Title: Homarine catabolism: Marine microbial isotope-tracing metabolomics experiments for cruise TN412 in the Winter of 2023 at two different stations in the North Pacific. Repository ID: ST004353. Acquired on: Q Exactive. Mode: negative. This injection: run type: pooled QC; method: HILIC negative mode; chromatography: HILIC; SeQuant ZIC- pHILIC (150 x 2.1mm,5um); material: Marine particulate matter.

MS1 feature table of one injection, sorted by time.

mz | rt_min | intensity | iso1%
112.998 | 17.70 | 2.3e4 | -
256.891 | 17.74 | 3.0e4 | -
99.925 | 17.75 | 1.1e5 | -
61.017 | 17.75 | 8.2e4 | -
109.040 | 17.77 | 1.9e5 | -
114.933 | 17.77 | 1.2e5 | -
82.040 | 17.77 | 4.1e4 | -
178.902 | 17.77 | 3.9e4 | -
99.019 | 17.77 | 3.1e4 | -
283.630 | 17.77 | 3.0e4 | -
87.019 | 17.77 | 2.4e4 | -
172.886 | 17.78 | 2.2e4 | -
134.894 | 17.80 | 1.1e5 | -
61.003 | 17.80 | 9.1e4 | -
136.891 | 17.80 | 4.0e4 | -
195.906 | 17.80 | 2.2e4 | -
339.904 | 17.81 | 2.2e4 | -
117.018 | 17.86 | 3.5e4 | -
71.013 | 17.86 | 3.2e4 | -
176.941 | 17.88 | 5.2e4 | -
61.004 | 17.88 | 5.2e4 | -
256.236 | 17.88 | 4.3e4 | -
180.958 | 17.88 | 4.0e4 | -
148.961 | 17.88 | 2.6e4 | -
93.008 | 17.88 | 1.8e4 | -
95.024 | 17.88 | 1.7e4 | -
235.121 | 17.90 | 2.6e4 | -
284.268 | 17.90 | 2.6e4 | -
337.906 | 17.91 | 5.0e4 | -
96.976 | 17.91 | 2.5e4 | -
312.895 | 17.96 | 2.6e4 | -
160.949 | 17.96 | 1.9e4 | -
237.124 | 17.97 | 5.4e4 | -
143.070 | 17.97 | 2.7e4 | -
182.931 | 17.97 | 2.6e4 | -
211.280 | 17.97 | 2.4e4 | -
78.958 | 17.99 | 3.3e4 | -
283.630 | 17.99 | 3.0e4 | -
262.908 | 18.01 | 4.9e4 | -
61.008 | 18.01 | 3.5e4 | -
354.879 | 18.01 | 3.2e4 | -
328.879 | 18.01 | 2.9e4 | -
61.017 | 18.02 | 7.8e4 | -
61.010 | 18.02 | 3.6e4 | -
234.945 | 18.02 | 2.4e4 | -
228.932 | 18.04 | 7.2e4 | -
109.040 | 18.07 | 2.0e5 | -
83.024 | 18.07 | 2.0e5 | -
107.035 | 18.07 | 1.6e5 | -
148.051 | 18.07 | 6.0e4 | -
163.062 | 18.07 | 5.9e4 | -
90.009 | 18.07 | 3.2e4 | -
227.040 | 18.07 | 2.7e4 | -
123.901 | 18.07 | 2.0e4 | -
148.025 | 18.07 | 1.7e4 | -
214.082 | 18.09 | 9.3e4 | -
159.067 | 18.10 | 2.3e4 | -
196.931 | 18.12 | 2.6e4 | -
266.929 | 18.12 | 2.2e4 | -
87.019 | 18.15 | 2.3e4 | -
212.018 | 18.17 | 3.6e4 | -
211.280 | 18.18 | 2.3e4 | -
61.004 | 18.20 | 6.2e4 | -
200.957 | 18.20 | 4.7e4 | -
199.170 | 18.20 | 3.2e4 | -
278.882 | 18.20 | 2.1e4 | -
234.916 | 18.21 | 3.1e4 | -
144.975 | 18.21 | 3.1e4 | -
258.882 | 18.21 | 2.5e4 | -
328.879 | 18.23 | 2.8e4 | -
114.935 | 18.23 | 2.8e4 | -
61.001 | 18.25 | 2.3e5 | -
228.070 | 18.25 | 2.6e4 | -
107.035 | 18.26 | 1.8e5 | -
109.040 | 18.26 | 1.6e5 | -
132.056 | 18.26 | 1.1e5 | -
145.051 | 18.26 | 5.7e4 | -
118.040 | 18.26 | 5.7e4 | -
148.051 | 18.26 | 5.2e4 | -
138.066 | 18.26 | 4.2e4 | -
256.891 | 18.26 | 2.8e4 | -
74.993 | 18.28 | 8.3e4 | -
61.037 | 18.31 | 3.0e4 | -
82.040 | 18.33 | 4.3e4 | -
235.121 | 18.34 | 3.4e4 | -
244.906 | 18.34 | 3.2e4 | -
178.934 | 18.36 | 3.6e4 | -
143.071 | 18.36 | 2.7e4 | -
209.009 | 18.38 | 3.3e4 | -
78.918 | 18.38 | 3.2e4 | -
148.961 | 18.38 | 2.8e4 | -
95.979 | 18.39 | 4.1e4 | -
234.945 | 18.39 | 3.6e4 | -
87.019 | 18.39 | 2.3e4 | -
250.948 | 18.41 | 1.0e5 | -
212.874 | 18.41 | 1.9e4 | -
254.919 | 18.42 | 8.7e4 | -
328.925 | 18.42 | 5.5e4 | -
110.939 | 18.45 | 4.7e4 | -
117.018 | 18.45 | 3.8e4 | -
